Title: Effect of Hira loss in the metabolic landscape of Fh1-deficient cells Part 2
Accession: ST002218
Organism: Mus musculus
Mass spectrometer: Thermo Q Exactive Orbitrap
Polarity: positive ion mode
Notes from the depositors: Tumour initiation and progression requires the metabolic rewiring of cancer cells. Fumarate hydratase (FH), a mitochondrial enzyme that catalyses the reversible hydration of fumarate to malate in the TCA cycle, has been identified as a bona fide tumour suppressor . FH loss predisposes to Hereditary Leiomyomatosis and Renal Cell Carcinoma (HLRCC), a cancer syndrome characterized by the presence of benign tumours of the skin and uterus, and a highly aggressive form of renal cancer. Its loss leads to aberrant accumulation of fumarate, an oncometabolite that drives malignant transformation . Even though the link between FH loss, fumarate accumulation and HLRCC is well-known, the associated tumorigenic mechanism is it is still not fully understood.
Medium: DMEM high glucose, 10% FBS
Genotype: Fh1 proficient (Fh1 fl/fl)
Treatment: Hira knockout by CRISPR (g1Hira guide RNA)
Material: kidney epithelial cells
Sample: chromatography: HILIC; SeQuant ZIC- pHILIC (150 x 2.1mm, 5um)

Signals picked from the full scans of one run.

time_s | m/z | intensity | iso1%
452 | 177.112 | 9.8e4 | -
452 | 214.253 | 9.8e4 | -
453 | 193.095 | 8.4e5 | -
453 | 206.081 | 2.7e5 | -
453 | 212.012 | 2.4e5 | -
453 | 182.015 | 2.3e5 | -
453 | 212.182 | 1.8e5 | -
453 | 165.047 | 1.7e5 | -
453 | 182.053 | 1.6e5 | -
453 | 477.310 | 1.1e5 | -
454 | 182.089 | 7.6e5 | -
454 | 182.073 | 7.3e5 | -
454 | 182.069 | 2.7e5 | -
454 | 85.028 | 1.8e5 | -
454 | 433.283 | 1.4e5 | -
454 | 144.065 | 1.3e5 | -
454 | 261.242 | 9.4e4 | -
456 | 183.078 | 5.2e5 | -
456 | 137.060 | 3.9e5 | -
456 | 142.086 | 2.1e5 | -
456 | 103.054 | 1.8e5 | -
456 | 287.149 | 1.7e5 | -
456 | 279.180 | 9.7e4 | -
457 | 95.049 | 5.2e5 | -
457 | 256.165 | 2.2e5 | -
457 | 363.155 | 2.0e5 | -
457 | 212.075 | 1.5e5 | -
457 | 148.097 | 1.3e5 | -
458 | 91.054 | 7.4e5 | -
458 | 121.065 | 5.1e5 | -
458 | 164.071 | 3.4e5 | 14
458 | 193.134 | 2.7e5 | -
458 | 166.086 | 2.6e5 | -
458 | 161.092 | 2.0e5 | -
458 | 107.049 | 2.0e5 | -
458 | 204.123 | 1.3e5 | -
458 | 226.107 | 1.1e5 | -
458 | 284.003 | 1.0e5 | -
458 | 314.179 | 1.0e5 | -
458 | 80.049 | 1.0e5 | -
